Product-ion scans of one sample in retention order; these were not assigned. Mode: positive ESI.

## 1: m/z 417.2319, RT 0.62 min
No.|Product m/z|Height [%]
1|119.0859|100
2|120.0892|65
3|121.0931|19
4|135.0807|6
5|136.0827|4

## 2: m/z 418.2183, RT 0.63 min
No.|Product m/z|Height [%]
1|117.0720|4
2|119.0856|53
3|120.0900|52
4|121.0920|17
5|122.0986|4
6|123.0823|3
7|129.0400|3
8|135.0831|6
9|136.0864|10
10|256.9552|3
11|323.2102|9
12|327.1602|2
13|327.1806|2
14|383.2437|8
15|383.2931|3
16|401.2142|6
17|401.3335|5
18|418.2234|100

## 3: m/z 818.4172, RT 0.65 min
No.|Product m/z|Height [%]
1|119.0862|13
2|135.0799|4
3|281.1378|8
4|387.1788|30
5|404.2026|16
6|404.2818|4
7|415.2115|100
8|432.2393|63
9|453.1620|5
10|633.5788|4
11|818.4157|20

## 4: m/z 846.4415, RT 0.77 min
No.|Product m/z|Height [%]
1|119.0856|10
2|281.1385|6
3|415.2113|100
4|432.2379|33
5|846.4412|12

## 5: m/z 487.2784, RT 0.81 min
No.|Product m/z|Height [%]
1|59.0634|15
2|73.0776|4
3|100.1131|3
4|119.0870|1
5|195.0376|1
6|217.0208|1
7|232.9819|1
8|293.2128|1
9|332.1293|1
10|388.1862|1
11|427.0172|3
12|469.2756|1
13|470.2177|2
14|470.2483|1
15|487.2808|100

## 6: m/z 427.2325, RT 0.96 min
No.|Product m/z|Height [%]
1|59.0629|49
2|89.0587|4
3|133.0840|19
4|177.1130|4
5|178.1169|4
6|195.0415|3
7|232.9884|10
8|262.9833|7
9|282.2615|5
10|284.1766|18
11|286.2471|7
12|324.3163|7
13|409.3132|11
14|410.2146|3
15|410.3104|38
16|410.3249|32
17|410.3399|11
18|427.2358|100

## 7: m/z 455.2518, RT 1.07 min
No.|Product m/z|Height [%]
1|59.0625|51
2|283.2837|5
3|455.2535|100

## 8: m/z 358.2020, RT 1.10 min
No.|Product m/z|Height [%]
1|91.0523|3
2|149.0228|13
3|196.9109|7
4|205.0836|8
5|229.0405|8
6|247.0558|4
7|256.9645|48
8|299.1542|3
9|313.1451|9
10|341.0930|100
11|358.2069|14

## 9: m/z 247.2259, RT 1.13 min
No.|Product m/z|Height [%]
1|57.0703|50
2|71.0883|28
3|85.1032|100
4|107.0715|34
5|146.9158|13
6|169.9647|14
7|212.1341|48
8|230.1472|67

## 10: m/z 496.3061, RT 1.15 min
No.|Product m/z|Height [%]
1|55.0572|2
2|83.0879|4
3|100.1127|38
4|119.0842|8
5|135.0806|2
6|184.0739|2
7|263.1274|61
8|283.1758|2
9|397.2004|45
10|437.2260|2
11|496.3069|100

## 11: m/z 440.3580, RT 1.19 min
No.|Product m/z|Height [%]
1|89.0607|10
2|100.1135|3
3|133.0871|14
4|177.1132|8
5|229.2192|7
6|239.1551|2
7|240.1490|2
8|273.2412|3
9|283.1775|16
10|283.1992|2
11|423.2129|3
12|423.2767|3
13|423.3295|63
14|440.3525|100

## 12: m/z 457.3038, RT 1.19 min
No.|Product m/z|Height [%]
1|59.0627|33
2|199.0721|2
3|232.9824|1
4|299.1653|3
5|397.2085|3
6|399.2527|10
7|457.3029|100

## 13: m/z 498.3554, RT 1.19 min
No.|Product m/z|Height [%]
1|100.1128|8
2|199.0718|12
3|299.1626|16
4|399.2515|100
5|498.3559|36

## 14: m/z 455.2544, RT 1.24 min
No.|Product m/z|Height [%]
1|59.0626|95
2|455.2533|100

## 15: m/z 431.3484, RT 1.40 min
No.|Product m/z|Height [%]
1|59.0625|77
2|116.9689|4
3|195.0374|8
4|237.0819|14
5|431.3469|100

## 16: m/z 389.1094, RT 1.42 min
No.|Product m/z|Height [%]
1|116.9681|32
2|134.9786|5
3|195.0358|100
4|371.0518|19

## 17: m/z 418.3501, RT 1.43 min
No.|Product m/z|Height [%]
1|59.0674|6
2|133.1127|7
3|355.2827|10
4|355.3014|1
5|383.2805|1
6|383.3067|3
7|383.3254|4
8|401.2674|10
9|401.3376|8
10|418.3476|100

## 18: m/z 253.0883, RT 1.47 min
No.|Product m/z|Height [%]
1|59.0627|34
2|114.9526|3
3|116.9679|70
4|134.9806|5
5|195.0359|100
6|253.0881|9

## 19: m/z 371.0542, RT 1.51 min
No.|Product m/z|Height [%]
1|59.0627|50
2|100.1187|5
3|116.9695|24
4|129.0537|5
5|134.9798|5
6|148.8907|4
7|159.0127|5
8|195.0341|77
9|251.1830|13
10|268.2595|12
11|268.9524|8
12|310.9886|7
13|311.0025|8
14|328.9912|4
15|329.0108|16
16|336.2872|7
17|353.2700|6
18|371.0546|100

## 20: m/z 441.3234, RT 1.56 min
No.|Product m/z|Height [%]
1|59.0622|29
2|89.0596|3
3|89.0666|4
4|121.0686|4
5|133.0849|5
6|147.0785|3
7|161.1285|4
8|165.0956|7
9|172.9489|4
10|260.9547|3
11|291.2286|9
12|291.2553|4
13|298.9512|9
14|315.1824|33
15|348.7260|5
16|364.2040|5
17|383.3088|9
18|441.3207|100

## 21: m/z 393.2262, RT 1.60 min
No.|Product m/z|Height [%]
1|107.0854|9
2|113.0527|13
3|116.9697|5
4|149.0217|100
5|195.0370|17
6|266.2466|20
7|266.2615|14
8|333.2001|46
9|340.2933|99
10|352.2162|8
11|358.2964|87
12|376.2691|8
13|393.2289|16

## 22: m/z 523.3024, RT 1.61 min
No.|Product m/z|Height [%]
1|116.9720|1
2|184.0737|29
3|185.0762|7
4|195.0402|3
5|196.0366|2
6|523.3033|100

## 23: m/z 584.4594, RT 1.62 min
No.|Product m/z|Height [%]
1|89.0645|1
2|100.1123|9
3|116.9643|1
4|133.0845|7
5|177.1279|1
6|184.0722|1
7|195.0292|1
8|196.0277|2
9|365.2417|2
10|371.2279|15
11|372.0602|4
12|390.2956|3
13|423.8808|2
14|497.3447|11
15|525.2148|7
16|567.3608|2
17|567.3777|1
18|584.4539|100

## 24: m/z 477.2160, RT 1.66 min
No.|Product m/z|Height [%]
1|117.0239|7
2|165.0260|14
3|183.0462|32
4|195.0401|9
5|229.0012|40
6|379.0916|9
7|379.1104|16
8|398.8528|3
9|417.1507|3
10|434.2451|13
11|435.1698|100
12|477.2171|81

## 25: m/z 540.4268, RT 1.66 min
No.|Product m/z|Height [%]
1|89.0598|12
2|100.1136|46
3|133.0858|19
4|195.0292|12
5|327.2035|57
6|346.2701|10
7|367.1810|16
8|367.1959|5
9|437.1992|100

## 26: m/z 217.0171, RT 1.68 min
No.|Product m/z|Height [%]
1|98.9746|12
2|143.9714|1
3|155.0775|3
4|158.0138|10
5|217.0193|100

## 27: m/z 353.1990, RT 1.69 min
No.|Product m/z|Height [%]
1|146.8737|5
2|148.8884|5
3|232.9827|23
4|293.0018|22
5|293.1780|100
6|294.1820|8
7|311.0054|4
8|311.1924|5

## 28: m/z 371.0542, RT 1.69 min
No.|Product m/z|Height [%]
1|59.0624|23
2|116.9682|39
3|121.0645|8
4|121.0742|6
5|122.0695|10
6|130.9759|6
7|134.9783|8
8|165.0919|15
9|195.0360|64
10|210.1236|5
11|227.1265|32
12|228.1320|29
13|268.9520|8
14|292.9949|4
15|311.0008|4
16|329.0116|10
17|354.2672|19
18|371.0506|100

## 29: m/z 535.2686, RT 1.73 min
No.|Product m/z|Height [%]
1|59.0621|94
2|134.9780|5
3|195.0317|24
4|256.9578|12
5|293.1812|11
6|414.9463|28
7|473.1727|9
8|475.2113|7
9|476.2199|100
10|476.2426|9
11|533.6152|5

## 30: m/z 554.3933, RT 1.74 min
No.|Product m/z|Height [%]
1|104.1076|4
2|184.0734|11
3|371.1046|3
4|413.2977|5
5|431.1778|4
6|478.3263|5
7|496.3361|100
8|554.3911|11

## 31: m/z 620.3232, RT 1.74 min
No.|Product m/z|Height [%]
1|426.3559|100
2|501.2393|3
3|560.2742|4
4|585.3397|3
5|620.3255|23

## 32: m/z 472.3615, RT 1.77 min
No.|Product m/z|Height [%]
1|89.0593|6
2|100.1120|3
3|116.9664|4
4|121.0612|3
5|133.0845|6
6|165.0900|8
7|177.1090|2
8|195.0359|36
9|209.1193|6
10|261.2238|5
11|271.1566|4
12|305.2469|8
13|315.1778|52
14|429.2430|2
15|455.3341|58
16|472.3570|100

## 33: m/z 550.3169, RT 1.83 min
No.|Product m/z|Height [%]
1|119.0860|42
2|124.9977|3
3|133.0645|6
4|135.0804|4
5|149.0253|10
6|184.0732|71
7|195.0358|3
8|207.0670|5
9|237.1640|20
10|279.1195|12
11|297.1349|9
12|309.1336|11
13|341.1392|4
14|399.1815|9
15|399.2062|6
16|413.2020|6
17|475.1999|3
18|533.2847|100

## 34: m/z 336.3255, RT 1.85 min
No.|Product m/z|Height [%]
1|59.0629|13
2|89.0613|21
3|133.0873|8
4|151.0963|100
5|237.0821|5
6|301.2899|11
7|319.2860|39
8|336.3229|54

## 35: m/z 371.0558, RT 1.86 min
No.|Product m/z|Height [%]
1|59.0623|33
2|116.9661|40
3|134.9785|7
4|195.0363|73
5|268.2690|16
6|295.0018|4
7|310.9951|20
8|329.0014|20
9|336.3125|7
10|336.3330|5
11|336.3558|2
12|353.0578|17
13|371.0507|100

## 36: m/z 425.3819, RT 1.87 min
No.|Product m/z|Height [%]
1|89.0603|21
2|90.0637|7
3|133.0858|32
4|134.0909|13
5|151.0959|3
6|177.1125|9
7|178.1134|8
8|195.1211|4
9|196.1454|3
10|239.1490|95
11|240.1524|66
12|407.3320|6
13|408.3388|100

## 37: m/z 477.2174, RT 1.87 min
No.|Product m/z|Height [%]
1|85.0315|6
2|117.0105|4
3|147.0192|7
4|165.0279|14
5|183.0429|21
6|195.0381|3
7|229.0007|58
8|319.1976|4
9|379.1054|10
10|417.1425|12
11|435.1676|100
12|477.2141|58

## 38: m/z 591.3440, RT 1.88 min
No.|Product m/z|Height [%]
1|59.0623|13
2|133.0840|1
3|530.1292|6
4|530.1524|3
5|533.3359|5
6|533.3604|5
7|574.3680|3
8|591.3395|100

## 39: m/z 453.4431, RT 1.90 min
No.|Product m/z|Height [%]
1|83.0886|4
2|97.1092|2
3|100.1133|70
4|101.1176|2
5|133.0843|3
6|217.0228|24
7|239.1454|12
8|240.1544|4
9|259.0509|5
10|259.0616|10
11|259.0775|7
12|336.3318|49
13|354.3376|15
14|436.3677|10
15|453.4393|100

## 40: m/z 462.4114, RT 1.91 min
No.|Product m/z|Height [%]
1|100.1131|38
2|155.0065|10
3|247.2408|12
4|268.1635|16
5|290.2845|33
6|308.2908|40
7|325.0369|9
8|342.1961|9
9|343.1963|77
10|388.2610|19
11|401.2068|9
12|402.1941|20
13|402.2242|24
14|402.2405|22
15|429.0839|10
16|444.2852|19
17|444.3016|10
18|462.4124|100

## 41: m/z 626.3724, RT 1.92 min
No.|Product m/z|Height [%]
1|152.0690|4
2|188.0906|7
3|195.0358|8
4|276.0638|9
5|282.2836|7
6|463.2106|6
7|464.3163|6
8|477.1961|3
9|485.2546|4
10|485.2790|3
11|542.3229|100
12|544.3313|12
13|572.3221|9
14|572.3458|9
15|590.3367|17
16|590.3674|9
17|608.3403|11
18|626.3649|87

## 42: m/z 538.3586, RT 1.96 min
No.|Product m/z|Height [%]
1|100.1119|36
2|184.0745|29
3|263.1279|18
4|281.0418|13
5|305.1744|14
6|339.2868|21
7|342.0164|17
8|397.2905|26
9|418.1567|22
10|439.2464|90
11|476.1999|20
12|477.1674|20
13|478.1822|100
14|480.3092|48
15|480.3282|35
16|480.3486|41
17|496.2043|13
18|502.2763|17

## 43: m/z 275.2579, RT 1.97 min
No.|Product m/z|Height [%]
1|59.0617|5
2|89.0641|19
3|113.9490|76
4|154.9400|26
5|154.9774|100
6|155.0033|9
7|158.0127|43
8|172.9870|9
9|256.9637|66
10|258.0769|22
11|275.2604|68

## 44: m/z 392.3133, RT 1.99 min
No.|Product m/z|Height [%]
1|81.0194|2
2|94.0257|2
3|113.0626|4
4|149.0220|4
5|150.0282|2
6|168.0334|1
7|178.1228|2
8|207.1598|3
9|221.1789|5
10|236.1655|2
11|250.1734|2
12|262.1730|16
13|271.9395|2
14|276.1953|21
15|304.2238|4
16|374.3025|12
17|375.2778|1
18|392.3113|100

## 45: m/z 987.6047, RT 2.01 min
No.|Product m/z|Height [%]
1|339.2914|13
2|367.2837|28
3|462.2963|8
4|480.3065|42
5|480.3447|2
6|508.3027|19
7|707.2325|4
8|987.5979|100

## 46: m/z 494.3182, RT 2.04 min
No.|Product m/z|Height [%]
1|116.9684|13
2|195.0365|100
3|282.2768|5
4|300.2938|6
5|494.3190|24

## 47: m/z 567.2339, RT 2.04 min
No.|Product m/z|Height [%]
1|59.0637|14
2|167.9775|2
3|195.0343|9
4|339.2824|6
5|371.0511|1
6|372.0606|5
7|373.0512|4
8|373.2033|2
9|373.3083|5
10|480.3063|6
11|480.3295|1
12|482.2733|13
13|506.3457|2
14|507.0605|1
15|507.3609|3
16|509.2887|14
17|567.2361|100

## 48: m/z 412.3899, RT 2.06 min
No.|Product m/z|Height [%]
1|59.0629|100
2|100.1130|11
3|232.9810|8
4|293.0051|10
5|324.3300|3
6|352.0405|5
7|352.3211|3
8|412.3889|91

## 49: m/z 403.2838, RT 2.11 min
No.|Product m/z|Height [%]
1|131.0844|4
2|133.0984|6
3|145.1057|6
4|169.1039|4
5|173.0932|6
6|202.0961|4
7|209.1365|8
8|223.1458|11
9|275.2722|4
10|283.2223|5
11|283.2579|6
12|284.2631|10
13|293.2292|13
14|295.2420|4
15|311.2329|7
16|311.2428|8
17|343.1902|8
18|403.2806|100

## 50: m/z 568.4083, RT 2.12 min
No.|Product m/z|Height [%]
1|104.1071|5
2|184.0728|17
3|374.3044|7
4|492.3429|8
5|510.3526|100
6|568.4166|9

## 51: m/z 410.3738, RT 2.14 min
No.|Product m/z|Height [%]
1|59.0630|67
2|149.0234|20
3|167.0339|2
4|375.2409|2
5|393.2286|5
6|393.2492|3
7|393.3218|3
8|410.3756|100

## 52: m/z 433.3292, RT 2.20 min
No.|Product m/z|Height [%]
1|73.0290|5
2|89.0609|71
3|119.0847|34
4|119.0920|12
5|120.1039|25
6|133.0850|42
7|155.0997|21
8|177.1136|34
9|195.0345|39
10|221.1379|75
11|318.1992|100
12|416.2018|23
13|416.2201|46
14|416.2680|23
15|424.8277|12

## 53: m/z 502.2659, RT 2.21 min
No.|Product m/z|Height [%]
1|100.1138|4
2|161.9645|6
3|195.0395|2
4|231.9808|2
5|292.2916|2
6|292.3040|7
7|305.2206|2
8|310.3036|2
9|339.2884|3
10|343.1994|4
11|441.2068|52
12|441.9806|6
13|443.2522|2
14|459.2246|17
15|485.3530|7
16|502.2646|100

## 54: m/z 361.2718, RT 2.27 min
No.|Product m/z|Height [%]
1|104.9942|5
2|240.9850|8
3|301.2108|100

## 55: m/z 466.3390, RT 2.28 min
No.|Product m/z|Height [%]
1|62.0626|6
2|109.1006|4
3|173.0203|7
4|292.3020|49
5|293.3038|25
6|294.3062|83
7|307.2879|5
8|310.3093|19
9|311.3143|15
10|312.3185|61
11|390.2712|11
12|392.2839|16
13|423.2851|28
14|448.3063|100
15|464.8176|4
16|464.8261|5

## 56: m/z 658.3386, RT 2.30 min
No.|Product m/z|Height [%]
1|116.9711|9
2|195.0368|100
3|441.2056|8
4|446.3133|4
5|459.2786|14
6|462.8232|4
7|464.3132|52
8|502.2610|5
9|658.3383|80

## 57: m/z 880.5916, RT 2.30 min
No.|Product m/z|Height [%]
1|119.0855|5
2|151.0964|4
3|263.1254|4
4|333.2983|5
5|350.3267|10
6|397.2027|8
7|411.1808|5
8|531.2714|100
9|548.2982|43
10|880.5829|16

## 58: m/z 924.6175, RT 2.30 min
No.|Product m/z|Height [%]
1|195.1215|35
2|217.0168|5
3|377.3221|61
4|394.3505|100
5|397.1931|3
6|411.0179|3
7|411.0435|13
8|412.0645|4
9|546.3452|5
10|606.2377|3
11|924.6199|15

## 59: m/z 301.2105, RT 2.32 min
No.|Product m/z|Height [%]
1|57.0721|1
2|62.0626|2
3|71.0866|1
4|132.9379|2
5|180.9787|20
6|188.9976|2
7|189.0266|1
8|201.0463|1
9|238.9962|2
10|240.9895|2
11|241.0343|4
12|260.0597|1
13|283.1707|2
14|283.2856|9
15|284.1684|1
16|284.2677|5
17|301.2115|100

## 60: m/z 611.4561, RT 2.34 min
No.|Product m/z|Height [%]
1|232.9779|4
2|281.1768|5
3|295.1943|100
4|296.1946|4
5|313.2100|15
6|355.2204|14
7|355.2559|4
8|417.1902|9
9|417.2107|6
10|483.2828|4
11|489.2249|4
12|490.2339|5
13|491.1354|4
14|491.2254|16
15|551.2432|7
16|551.4341|70
17|569.4263|5
18|611.4470|30

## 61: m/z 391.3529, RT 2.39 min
No.|Product m/z|Height [%]
1|59.0627|74
2|116.9682|7
3|149.0235|74
4|167.0331|13
5|177.0873|5
6|177.1029|4
7|195.0352|17
8|196.0396|9
9|197.0381|14
10|264.2412|4
11|279.1601|6
12|283.1496|5
13|309.1292|4
14|331.2326|4
15|356.2769|9
16|373.0582|4
17|374.3231|5
18|391.3506|100

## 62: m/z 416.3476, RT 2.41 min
No.|Product m/z|Height [%]
1|57.0735|3
2|59.0634|100
3|100.1141|27
4|101.0637|4
5|129.0563|5
6|183.1414|12
7|199.0745|21
8|283.2594|4
9|295.1970|24
10|295.9642|4
11|296.1929|23
12|297.1637|15
13|299.1620|46
14|399.2477|91
15|399.3086|18
16|399.3344|7
17|399.3501|18

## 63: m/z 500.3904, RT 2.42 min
No.|Product m/z|Height [%]
1|57.0724|10
2|116.9666|11
3|121.0656|4
4|165.0866|20
5|195.0360|68
6|209.1185|10
7|217.0186|36
8|271.1586|57
9|315.1844|46
10|321.2050|6
11|327.2341|25
12|371.2411|40
13|374.9664|47
14|374.9800|7
15|397.2892|100
16|397.3045|21
17|500.3947|85

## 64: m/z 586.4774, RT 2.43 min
No.|Product m/z|Height [%]
1|89.0607|3
2|133.0859|5
3|134.0891|2
4|135.0894|1
5|177.1122|3
6|178.1174|2
7|371.2286|5
8|372.2319|13
9|373.2338|15
10|467.2601|1
11|524.2329|1
12|526.2995|1
13|526.3235|1
14|526.3447|2
15|569.4447|3
16|569.4682|1
17|584.5862|1
18|586.4761|100

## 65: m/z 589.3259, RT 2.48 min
No.|Product m/z|Height [%]
1|59.0631|15
2|195.0341|1
3|305.2400|1
4|306.2505|1
5|307.2524|1
6|395.0760|1
7|397.2019|1
8|459.3036|8
9|485.2563|1
10|526.2806|1
11|530.2002|1
12|531.2816|1
13|571.3547|4
14|587.5436|1
15|589.3276|100

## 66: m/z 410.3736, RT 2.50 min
No.|Product m/z|Height [%]
1|57.0714|4
2|59.0634|22
3|71.0855|3
4|113.1323|10
5|115.0754|9
6|121.0251|3
7|149.0233|100
8|155.1160|5
9|167.0373|9
10|261.1471|8
11|279.1575|10
12|321.2123|12
13|328.2357|3
14|375.3212|4
15|393.2302|39
16|410.3738|63

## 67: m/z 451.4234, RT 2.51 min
No.|Product m/z|Height [%]
1|59.0634|31
2|83.0871|7
3|100.1127|23
4|116.9692|10
5|195.0366|30
6|196.0399|12
7|335.3174|6
8|352.3159|13
9|352.3386|9
10|391.1644|14
11|391.2657|5
12|391.2863|10
13|392.2853|100
14|433.3506|5
15|451.4263|42

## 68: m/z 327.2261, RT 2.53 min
No.|Product m/z|Height [%]
1|59.0631|1
2|62.0614|1
3|62.0713|1
4|152.0605|4
5|153.0684|4
6|168.0551|2
7|206.9304|1
8|215.0206|4
9|228.0959|1
10|229.0967|1
11|233.0345|4
12|251.0511|5
13|309.2793|2
14|309.3004|1
15|310.2169|1
16|327.2275|100

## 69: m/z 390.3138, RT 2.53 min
No.|Product m/z|Height [%]
1|81.0710|4
2|95.0907|7
3|116.9692|39
4|117.9698|15
5|133.1053|4
6|134.9796|19
7|135.9877|7
8|195.0353|100
9|196.0390|90
10|245.2314|6
11|269.9505|4
12|319.2957|9
13|319.3112|5
14|330.0231|9
15|336.3259|23
16|355.2940|5
17|372.0624|36
18|373.3031|4

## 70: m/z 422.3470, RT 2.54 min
No.|Product m/z|Height [%]
1|131.0710|3
2|239.2376|6
3|313.2716|37
4|321.2088|89
5|339.2241|7
6|381.2312|8
7|387.3076|100
8|405.3173|16
9|422.3469|8

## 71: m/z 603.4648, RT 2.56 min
No.|Product m/z|Height [%]
1|321.2101|100
2|339.2152|6
3|348.2933|7
4|395.1803|6
5|483.2089|4
6|543.2299|4
7|603.4651|65

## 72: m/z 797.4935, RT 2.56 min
No.|Product m/z|Height [%]
1|515.2369|100
2|533.2646|3
3|780.4958|11
4|797.4928|23

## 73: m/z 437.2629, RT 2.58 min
No.|Product m/z|Height [%]
1|59.0626|40
2|59.0749|9
3|150.0298|10
4|256.9629|67
5|278.9178|3
6|336.1853|45
7|377.0563|12
8|377.2468|16
9|437.2666|100

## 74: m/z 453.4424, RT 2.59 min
No.|Product m/z|Height [%]
1|89.0606|19
2|90.0636|4
3|100.1131|5
4|133.0856|31
5|134.0896|9
6|151.0965|4
7|177.1123|8
8|195.1237|4
9|239.1490|100
10|240.1520|73
11|281.3029|4
12|354.3372|6
13|436.3704|64

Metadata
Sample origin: Mus musculus
This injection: genotype: db/+ heterozygote; material: sciatic nerve; treatment: control diet; method: QTOF positive mode; strain: BL6 (C57BL/6J); time: 36 weeks of age
Title: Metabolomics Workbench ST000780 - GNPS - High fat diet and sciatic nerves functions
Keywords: Metabolomics Workbench, ST000780, MS analysis
MassIVE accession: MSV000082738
